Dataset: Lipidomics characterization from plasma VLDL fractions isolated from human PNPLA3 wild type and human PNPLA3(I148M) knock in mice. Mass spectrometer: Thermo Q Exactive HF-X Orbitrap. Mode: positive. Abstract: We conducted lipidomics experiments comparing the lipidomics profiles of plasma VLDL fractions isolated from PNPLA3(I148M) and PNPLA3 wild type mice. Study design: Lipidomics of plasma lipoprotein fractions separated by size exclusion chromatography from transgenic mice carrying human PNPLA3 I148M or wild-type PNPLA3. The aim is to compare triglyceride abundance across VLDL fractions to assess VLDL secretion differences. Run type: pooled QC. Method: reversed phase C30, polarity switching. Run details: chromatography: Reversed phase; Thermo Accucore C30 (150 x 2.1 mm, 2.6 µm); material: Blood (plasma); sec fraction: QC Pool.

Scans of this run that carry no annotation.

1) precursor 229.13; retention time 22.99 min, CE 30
```
59.24 / 55
64.33 / 59
65.50 / 62
68.12 / 61
69.65 / 61
70.98 / 60
74.13 / 59
113.42 / 58
134.12 / 56
160.86 / 64
164.13 / 60
225.14 / 100
```

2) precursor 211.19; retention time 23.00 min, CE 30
```
51.23 / 75
58.69 / 88
61.10 / 78
68.10 / 75
68.82 / 79
86.71 / 100
89.38 / 88
97.69 / 87
148.49 / 87
174.60 / 82
189.64 / 86
```

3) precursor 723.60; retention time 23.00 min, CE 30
```
63.04 / 49
65.56 / 51
71.12 / 54
73.18 / 47
77.45 / 67
78.47 / 41
81.05 / 43
81.57 / 43
82.08 / 45
105.01 / 52
116.92 / 46
137.92 / 44
155.87 / 56
172.53 / 42
173.24 / 42
215.47 / 52
224.49 / 40
224.91 / 100
224.92 / 84
254.59 / 52
310.41 / 45
```

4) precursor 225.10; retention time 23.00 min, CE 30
```
51.41 / 89
53.61 / 73
59.59 / 83
60.24 / 87
62.82 / 81
65.37 / 81
70.99 / 100
80.97 / 84
110.08 / 85
116.03 / 98
119.40 / 82
163.40 / 81
188.81 / 97
191.66 / 92
```

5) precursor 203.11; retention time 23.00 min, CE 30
```
51.49 / 90
55.86 / 84
61.72 / 73
62.15 / 92
65.58 / 91
77.07 / 86
88.72 / 82
96.68 / 97
110.51 / 95
127.69 / 100
153.64 / 83
```

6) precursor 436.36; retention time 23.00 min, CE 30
```
50.50 / 18
52.06 / 17
59.26 / 19
66.06 / 18
66.18 / 23
68.74 / 20
68.77 / 19
71.73 / 20
77.58 / 19
77.96 / 18
78.02 / 17
85.31 / 21
98.73 / 20
115.27 / 20
162.70 / 19
169.23 / 24
214.61 / 18
221.67 / 100
226.83 / 18
265.81 / 20
301.48 / 24
302.05 / 19
361.99 / 20
369.64 / 23
```

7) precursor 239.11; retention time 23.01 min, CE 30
```
55.24 / 42
56.02 / 38
58.66 / 40
61.17 / 41
61.72 / 38
64.93 / 47
64.98 / 40
67.70 / 45
84.86 / 42
88.72 / 45
92.10 / 37
93.32 / 42
99.55 / 42
102.11 / 46
117.31 / 44
130.06 / 40
211.88 / 43
221.55 / 45
225.65 / 100
```

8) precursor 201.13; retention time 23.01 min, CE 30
```
57.95 / 61
62.36 / 72
65.10 / 64
67.80 / 100
70.81 / 83
74.09 / 70
106.48 / 78
138.98 / 88
177.30 / 84
```

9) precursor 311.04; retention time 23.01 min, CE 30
```
52.34 / 22
53.40 / 23
61.15 / 27
67.66 / 22
67.80 / 25
73.68 / 26
76.24 / 24
76.62 / 23
80.52 / 24
108.39 / 26
108.54 / 26
115.25 / 32
146.78 / 27
168.95 / 26
180.86 / 25
215.90 / 24
221.53 / 100
221.54 / 48
280.85 / 28
301.49 / 57
```

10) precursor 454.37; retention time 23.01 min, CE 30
```
53.30 / 21
59.48 / 18
65.71 / 18
68.43 / 25
71.33 / 23
71.39 / 23
88.85 / 19
99.39 / 17
102.09 / 23
106.43 / 17
113.85 / 19
115.26 / 19
116.15 / 16
117.00 / 18
120.17 / 19
146.58 / 20
181.13 / 20
221.52 / 100
223.38 / 18
301.48 / 32
359.91 / 19
397.64 / 19
```

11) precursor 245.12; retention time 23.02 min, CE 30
```
58.26 / 18
58.30 / 17
59.26 / 17
59.43 / 17
68.15 / 29
68.92 / 17
80.83 / 17
84.52 / 19
88.28 / 16
94.29 / 17
98.16 / 16
99.98 / 20
103.86 / 20
157.19 / 20
157.96 / 20
222.58 / 100
228.06 / 18
```

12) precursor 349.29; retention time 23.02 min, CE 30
```
65.46 / 30
65.49 / 37
77.38 / 26
88.02 / 25
116.65 / 29
177.15 / 31
274.71 / 27
277.08 / 28
295.09 / 29
296.07 / 29
297.77 / 30
301.49 / 100
```

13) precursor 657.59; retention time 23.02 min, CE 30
```
57.70 / 29
58.24 / 29
59.38 / 31
59.50 / 31
62.82 / 28
65.44 / 33
65.45 / 27
65.50 / 26
68.04 / 45
68.18 / 36
73.59 / 34
90.41 / 32
113.30 / 29
149.32 / 30
171.89 / 32
194.92 / 31
230.08 / 39
271.78 / 31
285.44 / 29
301.49 / 100
358.52 / 34
639.58 / 32
```

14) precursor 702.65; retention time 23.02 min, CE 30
```
56.59 / 55
58.82 / 54
61.11 / 62
63.36 / 68
66.02 / 54
68.75 / 53
71.70 / 59
80.07 / 57
81.36 / 60
84.56 / 60
86.70 / 59
91.54 / 56
98.29 / 65
102.86 / 59
107.78 / 56
114.35 / 62
161.95 / 56
163.03 / 54
189.28 / 55
196.19 / 56
200.09 / 53
203.14 / 52
301.48 / 67
301.49 / 100
345.34 / 62
459.33 / 66
```

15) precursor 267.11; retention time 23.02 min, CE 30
```
52.60 / 92
55.27 / 83
64.02 / 67
68.25 / 72
68.37 / 89
71.26 / 79
77.62 / 100
80.38 / 66
84.73 / 70
90.63 / 71
145.79 / 92
184.79 / 88
187.09 / 71
```

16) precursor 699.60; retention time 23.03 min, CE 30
```
52.61 / 52
53.54 / 51
55.95 / 45
65.60 / 69
68.34 / 63
68.36 / 55
71.22 / 61
72.69 / 52
74.14 / 46
74.20 / 55
109.72 / 43
112.25 / 60
125.79 / 50
129.86 / 54
150.54 / 58
175.23 / 49
200.39 / 45
210.85 / 58
224.21 / 100
224.22 / 99
301.49 / 71
464.50 / 53
506.46 / 59
660.40 / 58
687.96 / 53
```

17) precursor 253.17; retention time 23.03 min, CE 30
```
53.43 / 81
56.23 / 86
59.36 / 85
63.05 / 92
65.46 / 92
65.56 / 100
65.59 / 84
68.30 / 82
68.34 / 88
71.17 / 81
71.54 / 81
74.22 / 82
88.67 / 87
89.05 / 86
91.57 / 86
97.23 / 88
141.04 / 91
152.17 / 79
174.43 / 84
183.14 / 85
188.16 / 83
218.60 / 80
224.77 / 78
```

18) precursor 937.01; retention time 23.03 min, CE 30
```
65.14 / 22
65.55 / 28
65.57 / 22
65.65 / 24
107.83 / 21
113.90 / 24
136.82 / 24
141.10 / 23
145.94 / 23
161.29 / 24
228.14 / 25
244.87 / 22
246.40 / 22
292.17 / 26
301.48 / 100
751.20 / 29
774.77 / 27
```

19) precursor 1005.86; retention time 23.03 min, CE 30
```
74.71 / 28
75.85 / 25
80.44 / 27
80.88 / 25
85.40 / 32
87.56 / 24
120.84 / 27
139.01 / 28
155.09 / 35
160.33 / 26
233.61 / 26
301.48 / 100
301.50 / 54
316.20 / 25
352.29 / 37
408.76 / 31
503.20 / 27
644.11 / 29
698.74 / 31
816.72 / 27
911.65 / 34
```

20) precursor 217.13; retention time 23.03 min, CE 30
```
52.31 / 63
62.29 / 68
62.98 / 66
63.04 / 81
63.05 / 82
63.09 / 72
67.22 / 66
68.30 / 100
74.14 / 74
74.26 / 71
77.11 / 75
77.53 / 79
90.03 / 69
95.32 / 83
106.49 / 69
139.35 / 75
```

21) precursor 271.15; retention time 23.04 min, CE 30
```
55.19 / 50
56.57 / 55
59.56 / 47
62.89 / 52
62.91 / 51
65.41 / 63
66.81 / 49
68.08 / 61
68.11 / 53
68.13 / 55
76.13 / 58
77.29 / 60
88.44 / 50
93.29 / 53
97.05 / 58
149.72 / 59
152.59 / 47
181.60 / 53
196.87 / 52
224.60 / 59
225.51 / 100
```

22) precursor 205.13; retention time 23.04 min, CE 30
```
50.86 / 71
56.40 / 62
60.45 / 65
62.87 / 85
62.87 / 89
65.33 / 79
65.38 / 67
68.10 / 100
68.11 / 82
74.11 / 73
87.40 / 68
149.71 / 75
163.73 / 74
192.66 / 70
```

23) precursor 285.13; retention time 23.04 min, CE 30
```
58.79 / 38
61.11 / 32
63.38 / 34
63.44 / 34
63.48 / 32
66.41 / 39
68.73 / 31
71.57 / 41
73.15 / 40
74.98 / 27
75.84 / 34
76.03 / 29
82.43 / 31
151.52 / 36
176.76 / 34
187.69 / 33
223.55 / 100
223.56 / 47
271.08 / 33
```

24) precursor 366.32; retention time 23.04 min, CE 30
```
52.23 / 23
59.59 / 24
60.53 / 22
62.97 / 27
65.26 / 23
65.53 / 27
67.53 / 24
68.23 / 30
76.51 / 22
77.06 / 24
84.69 / 24
85.41 / 23
94.14 / 27
94.37 / 28
96.29 / 22
103.70 / 22
149.95 / 23
152.83 / 23
159.98 / 22
161.82 / 23
169.03 / 23
171.08 / 22
187.78 / 25
221.90 / 36
221.92 / 100
270.03 / 23
297.20 / 30
301.48 / 27
```

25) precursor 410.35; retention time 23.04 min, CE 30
```
61.06 / 18
62.91 / 19
63.00 / 17
64.33 / 17
65.45 / 18
65.54 / 20
68.19 / 19
68.29 / 22
71.01 / 19
71.14 / 19
71.17 / 23
74.23 / 21
77.36 / 20
92.80 / 24
118.05 / 19
120.01 / 18
150.38 / 18
221.80 / 100
233.97 / 21
292.55 / 23
301.49 / 39
324.67 / 23
382.33 / 22
391.18 / 19
```

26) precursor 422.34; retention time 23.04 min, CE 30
```
65.39 / 38
65.44 / 36
65.44 / 24
68.02 / 38
68.16 / 33
80.77 / 45
89.81 / 35
92.49 / 32
92.75 / 35
96.41 / 31
123.53 / 38
127.99 / 31
149.42 / 28
160.95 / 33
162.00 / 37
164.11 / 32
164.16 / 32
165.82 / 33
173.32 / 31
178.59 / 33
185.23 / 30
208.80 / 34
225.32 / 100
244.05 / 36
312.27 / 36
```

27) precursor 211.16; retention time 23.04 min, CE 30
```
56.22 / 77
63.01 / 75
65.34 / 92
70.25 / 89
77.22 / 100
83.73 / 92
84.75 / 81
107.94 / 86
126.73 / 84
159.64 / 80
```

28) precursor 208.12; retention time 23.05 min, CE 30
```
51.37 / 73
51.75 / 70
62.87 / 83
63.42 / 86
63.44 / 100
65.99 / 74
70.63 / 74
77.95 / 69
82.47 / 76
87.55 / 90
102.10 / 78
120.79 / 74
124.13 / 84
162.49 / 81
```

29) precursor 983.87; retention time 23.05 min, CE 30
```
68.19 / 53
70.99 / 52
74.26 / 58
77.34 / 50
84.60 / 51
86.54 / 52
87.01 / 45
101.41 / 48
113.87 / 48
133.65 / 46
139.59 / 49
150.11 / 49
155.89 / 49
161.06 / 47
161.28 / 56
297.13 / 48
301.49 / 100
465.30 / 62
952.16 / 56
```

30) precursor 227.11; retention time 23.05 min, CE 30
```
59.62 / 50
61.17 / 54
64.10 / 50
68.86 / 52
77.59 / 55
78.15 / 57
117.60 / 55
123.59 / 52
151.15 / 57
157.73 / 56
189.07 / 54
216.89 / 50
224.85 / 100
225.01 / 52
```

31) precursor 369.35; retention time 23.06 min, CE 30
```
54.55 / 29
63.11 / 34
65.64 / 29
65.75 / 30
67.14 / 31
68.34 / 28
74.23 / 39
74.26 / 35
74.32 / 33
74.79 / 33
74.98 / 33
90.56 / 30
115.98 / 36
119.05 / 31
153.39 / 32
203.86 / 30
213.62 / 32
222.67 / 100
230.17 / 31
283.51 / 30
301.48 / 37
```

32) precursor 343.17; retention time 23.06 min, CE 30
```
56.37 / 24
57.41 / 21
65.50 / 26
65.52 / 22
68.22 / 26
68.28 / 25
68.28 / 36
74.22 / 26
74.22 / 27
75.18 / 22
77.48 / 25
80.63 / 27
87.47 / 21
89.49 / 22
137.16 / 25
155.00 / 24
162.62 / 26
206.21 / 26
223.25 / 100
```

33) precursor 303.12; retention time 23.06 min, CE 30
```
51.28 / 20
55.51 / 19
56.06 / 22
56.64 / 21
60.77 / 19
63.04 / 24
65.93 / 21
67.69 / 18
70.35 / 21
70.69 / 20
71.53 / 22
77.50 / 21
77.52 / 21
77.59 / 20
78.89 / 18
79.54 / 24
80.99 / 22
162.92 / 26
173.05 / 25
195.37 / 22
203.03 / 23
221.12 / 22
221.33 / 40
221.34 / 100
292.08 / 23
301.49 / 55
```

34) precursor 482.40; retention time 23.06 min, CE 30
```
63.97 / 17
64.42 / 20
65.49 / 19
65.50 / 18
65.56 / 23
68.16 / 20
68.19 / 20
68.20 / 23
68.22 / 20
71.05 / 20
71.10 / 25
80.89 / 17
96.32 / 20
107.71 / 19
114.73 / 19
145.85 / 19
157.23 / 20
194.63 / 24
203.06 / 21
222.57 / 100
301.49 / 27
303.41 / 19
332.00 / 18
409.05 / 19
```

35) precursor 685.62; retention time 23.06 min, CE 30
```
53.69 / 16
54.78 / 19
55.90 / 18
63.02 / 18
65.60 / 21
65.64 / 20
77.41 / 20
87.17 / 18
87.26 / 19
134.29 / 18
142.83 / 19
169.78 / 20
189.31 / 19
222.07 / 100
234.35 / 18
320.76 / 20
409.12 / 23
465.69 / 22
496.19 / 19
574.42 / 21
606.47 / 24
613.78 / 19
```

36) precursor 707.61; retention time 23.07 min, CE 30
```
53.26 / 37
56.07 / 31
65.44 / 42
70.99 / 43
71.02 / 38
71.05 / 32
71.48 / 40
74.50 / 33
77.26 / 40
84.93 / 34
88.76 / 35
96.28 / 34
122.30 / 37
130.21 / 35
130.58 / 38
142.31 / 41
147.88 / 38
182.37 / 40
224.95 / 33
225.39 / 100
290.59 / 37
301.49 / 40
434.60 / 39
584.03 / 35
618.71 / 37
```

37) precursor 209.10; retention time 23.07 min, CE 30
```
54.69 / 100
58.20 / 83
61.86 / 75
63.93 / 82
80.73 / 82
84.58 / 81
107.52 / 94
124.41 / 79
132.02 / 77
137.23 / 86
137.56 / 89
143.26 / 78
156.58 / 89
172.26 / 76
```

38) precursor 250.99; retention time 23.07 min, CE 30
```
50.38 / 30
52.68 / 38
55.16 / 30
58.77 / 31
63.38 / 35
63.47 / 36
66.04 / 40
74.77 / 32
78.08 / 44
82.49 / 29
85.14 / 37
93.19 / 31
115.79 / 37
125.07 / 39
125.95 / 33
141.52 / 32
164.26 / 33
224.25 / 100
224.26 / 38
```

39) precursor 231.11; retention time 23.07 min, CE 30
```
50.86 / 27
53.71 / 29
63.03 / 28
76.80 / 26
86.05 / 32
99.27 / 30
102.10 / 30
113.18 / 29
147.68 / 29
169.64 / 32
199.01 / 32
223.22 / 100
```

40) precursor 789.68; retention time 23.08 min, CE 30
```
56.29 / 26
58.87 / 28
62.38 / 25
62.92 / 27
62.93 / 29
62.96 / 28
65.39 / 27
65.49 / 24
68.18 / 27
68.20 / 28
68.21 / 27
73.75 / 28
79.17 / 30
80.67 / 31
95.00 / 27
96.39 / 31
104.52 / 31
156.53 / 27
259.02 / 30
266.09 / 29
275.29 / 28
276.82 / 31
277.95 / 27
301.49 / 100
583.37 / 32
704.86 / 31
788.06 / 31
```

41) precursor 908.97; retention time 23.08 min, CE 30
```
63.39 / 60
63.41 / 66
65.91 / 48
65.97 / 50
65.99 / 70
66.00 / 45
66.03 / 42
67.00 / 46
68.73 / 61
90.13 / 52
95.92 / 49
98.06 / 52
114.14 / 41
150.55 / 57
163.20 / 46
218.27 / 49
218.62 / 55
232.54 / 64
260.47 / 46
301.48 / 100
301.50 / 89
336.95 / 62
505.92 / 49
559.37 / 53
574.02 / 53
```

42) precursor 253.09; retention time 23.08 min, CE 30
```
52.65 / 41
53.05 / 46
54.12 / 46
58.96 / 39
60.59 / 42
63.08 / 42
65.47 / 38
65.48 / 38
65.53 / 40
65.56 / 51
68.28 / 40
68.36 / 36
77.27 / 49
149.08 / 45
170.46 / 43
225.61 / 47
225.62 / 100
```

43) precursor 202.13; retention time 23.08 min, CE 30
```
50.28 / 85
60.56 / 81
60.61 / 100
65.52 / 97
68.24 / 82
68.28 / 94
71.17 / 96
71.98 / 78
77.42 / 97
77.48 / 76
80.16 / 74
82.19 / 85
99.01 / 91
108.88 / 80
122.99 / 90
133.41 / 97
133.94 / 72
141.15 / 77
182.68 / 98
```

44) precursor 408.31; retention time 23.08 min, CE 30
```
50.73 / 33
60.53 / 34
63.14 / 34
63.21 / 34
65.47 / 51
65.47 / 41
68.20 / 47
68.23 / 41
71.08 / 34
71.10 / 32
77.26 / 41
80.72 / 33
88.26 / 36
88.63 / 33
97.38 / 34
118.90 / 36
134.29 / 34
154.99 / 42
171.74 / 42
172.95 / 35
180.22 / 30
192.16 / 37
224.96 / 100
252.45 / 34
371.16 / 39
```

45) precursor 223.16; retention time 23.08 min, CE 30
```
54.51 / 84
58.77 / 77
60.88 / 74
61.06 / 100
63.48 / 99
63.53 / 85
68.74 / 75
68.81 / 91
68.86 / 76
70.93 / 77
74.22 / 89
86.24 / 88
94.24 / 86
123.19 / 75
130.35 / 85
130.36 / 82
168.57 / 81
186.78 / 87
```

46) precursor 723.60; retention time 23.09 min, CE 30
```
53.21 / 60
57.48 / 52
60.64 / 61
63.03 / 52
68.30 / 61
77.39 / 55
77.59 / 62
79.49 / 55
81.21 / 56
84.75 / 70
115.76 / 61
128.12 / 58
172.30 / 62
177.50 / 48
200.25 / 52
239.37 / 69
301.50 / 100
500.03 / 69
543.81 / 68
625.33 / 73
```

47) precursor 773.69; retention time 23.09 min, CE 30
```
60.60 / 47
62.98 / 41
62.98 / 40
68.25 / 52
71.06 / 42
71.12 / 39
71.12 / 40
87.00 / 41
102.26 / 39
148.40 / 40
164.53 / 43
225.32 / 100
225.33 / 55
237.80 / 40
252.01 / 51
265.94 / 45
301.49 / 50
310.31 / 44
342.54 / 43
411.55 / 55
529.63 / 53
563.83 / 45
```

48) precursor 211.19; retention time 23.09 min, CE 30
```
56.04 / 63
62.92 / 69
62.98 / 71
62.99 / 64
63.01 / 83
65.49 / 62
65.54 / 63
68.19 / 71
68.24 / 100
68.26 / 67
74.20 / 64
77.44 / 97
86.93 / 65
93.68 / 67
107.43 / 68
115.26 / 70
133.60 / 72
148.12 / 75
```

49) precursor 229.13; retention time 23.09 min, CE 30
```
53.96 / 16
56.91 / 17
65.60 / 18
68.16 / 22
68.22 / 18
68.28 / 18
73.14 / 16
113.46 / 18
126.15 / 19
171.03 / 17
186.69 / 17
221.08 / 100
```

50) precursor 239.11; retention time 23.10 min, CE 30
```
51.55 / 40
55.86 / 37
59.33 / 38
62.50 / 42
65.03 / 51
65.04 / 41
65.04 / 45
66.89 / 37
67.04 / 39
67.66 / 52
67.71 / 52
70.54 / 48
76.83 / 42
77.24 / 39
78.00 / 34
80.42 / 41
84.79 / 44
88.04 / 39
113.37 / 48
132.82 / 45
160.00 / 50
218.99 / 41
223.16 / 38
224.91 / 100
228.52 / 46
```

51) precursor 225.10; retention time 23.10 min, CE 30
```
52.87 / 77
59.10 / 82
62.41 / 91
62.49 / 81
64.97 / 96
65.02 / 91
67.65 / 86
67.68 / 83
67.69 / 90
70.47 / 100
70.57 / 87
72.63 / 93
87.83 / 71
92.90 / 88
102.10 / 81
123.09 / 82
137.57 / 80
208.06 / 84
```
